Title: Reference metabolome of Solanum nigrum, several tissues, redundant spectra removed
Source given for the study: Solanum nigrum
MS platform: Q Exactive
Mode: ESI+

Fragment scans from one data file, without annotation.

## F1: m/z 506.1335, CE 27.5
91.0549 77
119.0498 51
131.0495 156
132.0573 247
133.0282 56
137.0600 80
160.0521 111
165.0549 236
166.0626 92
177.0552 104
178.0625 107
179.0705 150
180.0783 980
181.0863 197
191.0706 184
192.0784 999
193.0861 152
355.1027 454

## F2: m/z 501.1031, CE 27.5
70.0652 115
181.0495 92
205.0650 59
235.1694 94
250.0627 221
278.0576 395
279.0654 140
281.0446 90
295.0602 301
306.0521 142
307.0602 154
310.0469 70
323.0558 123
324.0629 205
339.0865 964
343.0816 68
367.0814 999
501.1039 358

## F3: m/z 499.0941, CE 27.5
131.0192 167
143.0191 171
145.0365 182
155.0190 360
163.0391 999
173.0298 527
185.0296 268
217.0195 269
221.0298 793
245.0510 366
263.0396 273
275.0642 212
281.0509 699
311.0613 183
319.0292 144
337.0641 139
379.0511 173
383.0826 431

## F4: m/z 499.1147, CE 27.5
98.9759 344
101.0088 228
127.0243 217
143.0190 305
145.0347 417
155.0190 396
167.0189 210
173.0297 444
174.9917 390
185.0297 493
201.0074 246
217.0199 654
245.0509 999
261.0281 245
277.0425 209
319.0556 240
337.0645 321
499.1079 601

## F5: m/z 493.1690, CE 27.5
94.9302 24
98.9761 8
112.8963 21
136.9409 10
232.9025 13
248.8969 18
254.9558 8
254.9788 9
256.9829 8
258.9966 8
262.8931 7
266.9765 14
312.9686 19
312.9815 24
330.9785 11
349.0052 7
419.0367 14
493.1685 999

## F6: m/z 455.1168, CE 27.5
56.9312 6
112.8961 143
114.8936 11
259.7868 7
282.8199 8
455.1166 999

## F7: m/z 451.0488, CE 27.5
71.0074 10
91.9424 5
391.0284 10
451.0490 999

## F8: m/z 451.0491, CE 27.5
56.9657 100
69.9471 56
70.9812 54
98.9759 212
110.9758 52
116.9864 39
124.9548 40
172.9761 57
174.9918 34
190.9868 59
214.9545 42
219.0180 40
232.9972 48
248.9926 37
263.0084 45
281.0184 48
409.0340 36
451.0486 999

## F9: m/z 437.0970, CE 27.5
56.9657 192
98.9759 999
110.9758 104
116.9863 283
128.9863 96
134.9968 56
158.9967 480
170.9971 51
177.0073 316
219.0177 280
237.0282 226
291.0747 150
303.0754 209
309.0858 241
321.0862 162
393.1064 48
419.0874 99
437.0967 455

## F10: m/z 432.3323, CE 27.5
67.0551 644
69.0707 468
79.0548 486
81.0340 381
81.0704 724
91.0549 507
93.0703 661
95.0855 363
107.0861 574
119.0859 604
131.0853 425
135.1168 439
137.0596 525
229.1450 334
277.2158 547
351.2537 571
369.2640 999
414.3078 492

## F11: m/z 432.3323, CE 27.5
55.0550 542
67.0550 812
69.0706 434
79.0549 939
81.0704 720
83.0863 422
91.0545 542
93.0704 748
95.0862 469
105.0704 853
107.0862 438
109.1014 647
121.1014 533
133.1012 422
137.0599 885
351.2520 771
369.2647 999
404.0656 444

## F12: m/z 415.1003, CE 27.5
71.0221 67
85.0289 36
101.0999 38
195.2072 35
202.0897 35
219.0148 37
259.1575 35
415.0999 999

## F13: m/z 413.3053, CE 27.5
67.0551 83
79.0549 88
81.0706 200
91.0548 87
93.0704 98
95.0862 93
105.0704 101
107.0860 104
131.0857 103
145.1011 104
157.1015 176
171.1170 116
213.1639 263
324.2534 81
369.0966 124
395.2934 105
396.3111 169
413.2998 999

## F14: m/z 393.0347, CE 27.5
56.9657 343
70.9813 153
98.9760 145
110.9758 154
128.9862 287
143.0193 112
146.9966 264
156.9810 363
161.0296 105
172.9760 127
174.9917 999
190.9861 109
193.0023 519
205.0024 281
223.0129 130
305.0173 554
333.0118 538
351.1401 172

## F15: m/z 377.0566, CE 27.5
56.9657 255
98.9759 172
131.0191 264
145.0348 282
175.0087 281
191.0400 272
214.9542 324
229.0196 247
231.0347 181
232.9647 319
247.0316 223
257.0145 999
275.0255 678
286.9753 260
289.0421 400
307.0534 333
317.0372 464
335.0457 501

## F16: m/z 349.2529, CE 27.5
67.0551 287
79.0549 309
81.0706 488
91.0549 481
93.0705 710
95.0861 574
105.0704 999
107.0860 513
109.1017 398
119.0859 798
121.1015 716
131.0858 499
133.1014 460
143.0858 366
145.1014 519
147.1170 278
157.1014 457
349.2507 563

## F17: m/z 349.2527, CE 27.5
67.0551 363
79.0550 332
81.0707 480
91.0549 533
93.0705 844
95.0861 414
105.0704 999
107.0860 570
109.1017 410
119.0859 930
121.1016 818
131.0857 577
133.1013 601
143.0857 328
145.1013 668
157.1011 419
159.1171 312
349.2498 562

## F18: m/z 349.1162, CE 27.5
101.0087 319
113.0086 156
119.0191 239
131.0191 221
155.0188 177
169.0684 216
173.0301 209
185.0294 143
187.0791 230
201.0249 223
215.0034 196
219.0352 157
221.0504 152
229.0196 666
247.0302 516
259.0304 273
289.0405 186
349.1184 999

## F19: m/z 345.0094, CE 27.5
56.9657 66
98.9761 74
136.9315 31
143.0015 25
154.9420 33
177.0095 89
182.9991 30
200.9831 35
201.0094 98
219.0202 999
220.0218 41
228.9798 38
238.9560 29
242.0363 56
256.9658 82
285.0022 49
298.9772 433
321.9944 79

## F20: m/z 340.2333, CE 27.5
71.0864 192
88.1127 999

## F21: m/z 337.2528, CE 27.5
67.0551 415
71.0500 385
81.0706 670
93.0705 486
95.0862 999
105.0704 868
107.0860 561
119.0859 968
121.1015 973
123.1173 579
131.0861 441
133.1013 536
145.1013 729
157.1014 675
161.0963 377
171.1170 372
197.1325 489
337.2496 686

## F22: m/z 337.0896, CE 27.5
101.0089 42
113.0092 40
119.0195 24
127.0243 39
145.0342 77
155.0191 59
157.0351 50
173.0301 57
199.0098 22
201.0260 16
217.0196 156
221.0517 29
229.0200 51
235.0308 35
247.0305 35
275.0600 20
277.0399 22
337.0904 999

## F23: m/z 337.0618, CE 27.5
101.0089 268
113.0087 123
119.0192 201
127.0243 209
131.0191 263
145.0348 532
155.0190 297
157.0348 297
171.0138 129
173.0298 422
217.0196 999
221.0507 206
229.0196 333
235.0300 226
239.0613 191
247.0299 221
275.0623 215
319.0515 190

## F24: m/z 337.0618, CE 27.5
101.0089 268
113.0087 123
119.0192 201
127.0243 209
131.0191 263
145.0348 532
155.0190 297
157.0348 297
171.0138 129
173.0298 422
217.0196 999
221.0507 206
229.0196 333
235.0300 226
239.0613 191
247.0299 221
275.0623 215
319.0515 190

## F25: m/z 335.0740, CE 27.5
106.0566 26
204.7735 26
210.2060 30
222.2081 30
237.9210 29
260.8962 63
327.2585 30
335.0742 999

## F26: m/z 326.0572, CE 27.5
56.9657 207
98.9759 369
116.9863 228
119.0193 209
134.9969 82
142.0351 98
177.0096 140
200.9827 76
219.0202 173
221.0180 152
223.0154 164
238.9560 76
243.0204 113
256.9666 303
261.0309 999
274.9774 73
279.9822 106
302.9729 103

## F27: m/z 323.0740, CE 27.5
155.0197 33
161.0303 48
248.8960 36
286.3263 31
323.0742 999

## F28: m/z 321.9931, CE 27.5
56.9657 39
98.9759 173
116.9863 70
158.9989 23
177.0096 89
182.9983 27
201.0094 106
218.9851 31
219.0202 999
220.0218 26
236.9955 28
238.9561 30
242.0363 49
256.9313 23
256.9666 78
274.9413 37
298.9769 402
321.9932 53

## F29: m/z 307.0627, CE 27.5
101.0089 31
119.0192 33
177.0097 82
201.0095 34
219.0202 137
225.0083 24
243.0201 135
261.0308 999
284.0466 43

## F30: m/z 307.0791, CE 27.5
56.9658 41
101.0087 60
119.0190 41
131.0189 39
133.0353 36
143.0193 45
202.8917 65
208.9974 44
212.9007 35
221.0519 40
238.0514 35
247.0298 46
289.2655 32
307.0785 999

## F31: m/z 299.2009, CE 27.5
67.0551 156
79.0550 135
81.0706 136
91.0549 166
93.0705 133
95.0498 299
105.0704 208
107.0861 155
109.0652 128
119.0859 282
131.0858 123
135.0806 116
143.0857 164
145.1013 332
155.0857 116
171.0807 135
281.1896 143
299.1996 999

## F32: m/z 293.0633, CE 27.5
90.0607 16
143.0185 15
161.9949 22
173.0302 17
293.0634 999

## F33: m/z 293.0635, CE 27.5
56.9655 62
61.9370 23
98.9757 69
101.0087 43
122.0142 27
128.9857 28
131.0187 29
143.0189 76
155.0185 28
158.9964 28
161.0294 107
161.9953 27
173.0302 67
191.0397 30
203.0398 38
263.0611 27
293.0631 999

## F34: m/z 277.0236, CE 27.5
56.9657 89
70.9812 87
98.9759 919
116.9863 176
128.9860 63
131.0018 58
140.9859 33
146.9967 37
149.0126 22
158.9966 415
177.0073 999
189.0070 21
195.0179 294
217.0018 61
219.0177 190
235.0124 78
237.0286 59
277.0229 59

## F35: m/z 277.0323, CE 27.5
55.9902 140
56.9656 211
98.9759 859
101.0086 216
110.9759 150
116.9865 265
119.0193 324
161.0298 479
197.9315 180
258.9993 169
277.0331 999

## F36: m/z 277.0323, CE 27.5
98.9756 110
101.0087 110
166.9343 107
173.0293 124
277.0325 999

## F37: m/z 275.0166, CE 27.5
70.0917 584
70.0959 295
162.9178 228
248.9932 178
275.0167 999

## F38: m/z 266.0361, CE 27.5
101.0089 55
119.0193 71
158.9989 41
177.0096 151
201.0094 41
217.0409 28
219.0202 201
225.0085 23
243.0199 142
261.0307 999

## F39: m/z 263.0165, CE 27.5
128.0073 161
143.0195 495
147.0067 197
149.9525 160
161.0303 440
205.7912 192
263.0157 999

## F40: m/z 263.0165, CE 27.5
71.0044 130
95.8623 89
101.0088 194
143.0191 349
161.0300 267
173.0294 150
203.0403 164
263.0168 999

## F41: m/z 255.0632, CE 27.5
56.9657 159
57.0343 47
69.0342 31
70.9325 54
85.0291 36
96.9285 31
100.9914 50
106.0291 52
110.9757 39
123.0556 999
128.9862 45
133.0495 40
144.9810 36
146.9971 37
172.9760 33
190.9865 44
208.9974 130
255.0627 212

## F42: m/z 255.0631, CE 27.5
56.9657 39
57.0344 36
69.0343 22
73.0293 23
85.0291 27
106.0292 66
123.0556 999
124.0396 24
133.0497 24
190.9864 31
208.9973 39
255.0638 21

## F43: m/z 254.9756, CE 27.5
56.9655 213
100.9918 225
197.0146 231
214.8947 188
254.9754 999

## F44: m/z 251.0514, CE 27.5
82.0145 323
100.0249 362
118.0353 68
126.9879 126
144.9984 184
154.9825 65
156.0506 63
168.0145 124
172.9933 406
176.9354 81
177.0242 79
177.9983 68
187.0088 67
191.0037 111
196.0093 999
205.0196 58
214.0199 269
228.0354 486

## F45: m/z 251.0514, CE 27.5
82.0145 323
100.0249 362
118.0353 68
126.9879 126
144.9984 184
154.9825 65
156.0506 63
168.0145 124
172.9933 406
176.9354 81
177.0242 79
177.9983 68
187.0088 67
191.0037 111
196.0093 999
205.0196 58
214.0199 269
228.0354 486

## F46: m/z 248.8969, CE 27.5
94.9302 999
150.9196 31
206.8861 297
248.8967 302

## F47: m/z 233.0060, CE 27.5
56.9656 999
61.0293 636
100.9915 285
101.0091 594
110.9760 627
119.0195 425
128.9863 351
131.0194 317
133.0349 735
143.0192 521
146.9963 294
154.9656 272
161.0295 618
173.0301 269
190.9863 862
191.0401 343
208.9977 476
233.0065 633

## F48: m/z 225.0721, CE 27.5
69.9553 99
82.9982 94
98.9759 51
101.0088 624
119.0193 999
124.0243 106
137.0293 121
142.0350 624
143.0185 30
158.9991 63
160.0453 123
161.0297 373
177.0097 152
179.0401 384
184.0460 77
201.0089 29
202.0561 52
219.0197 143

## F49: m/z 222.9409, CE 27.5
94.9303 85
104.1078 64
222.9407 999

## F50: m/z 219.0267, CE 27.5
52.8341 116
62.1135 121
69.2220 999
70.4429 129
77.3498 113
77.4207 117
88.3276 126
98.2163 211
108.1234 127
108.3238 129
154.0100 126
196.4031 135
219.0269 400

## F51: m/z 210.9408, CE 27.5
71.0313 337
94.9306 241
112.8962 763
137.0566 149
208.2570 151
210.9409 999

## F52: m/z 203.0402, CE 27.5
82.9984 37
101.0089 459
102.0095 135
102.9689 31
119.0193 999
120.0201 335
121.0166 33
125.0256 22
137.0296 199
138.0305 57
142.0353 39
143.0196 40
143.0363 158
157.0352 28
161.0297 253
162.0308 123
179.0402 278
180.0414 188

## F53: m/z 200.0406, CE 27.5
56.9657 100
70.9986 33
82.0145 40
98.9759 999
100.0248 42
116.9863 443
119.0189 43
126.9878 62
134.9967 116
144.9983 78
150.0039 27
158.0126 25
158.9968 38
159.0142 25
168.0144 139
177.0075 68
177.0248 115
200.0410 108

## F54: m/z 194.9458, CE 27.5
70.9260 267
70.9296 140
81.0527 99
85.0293 127
94.9302 999
95.1098 106
149.0117 111
194.9456 539

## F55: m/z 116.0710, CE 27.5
70.0660 999
116.0710 154
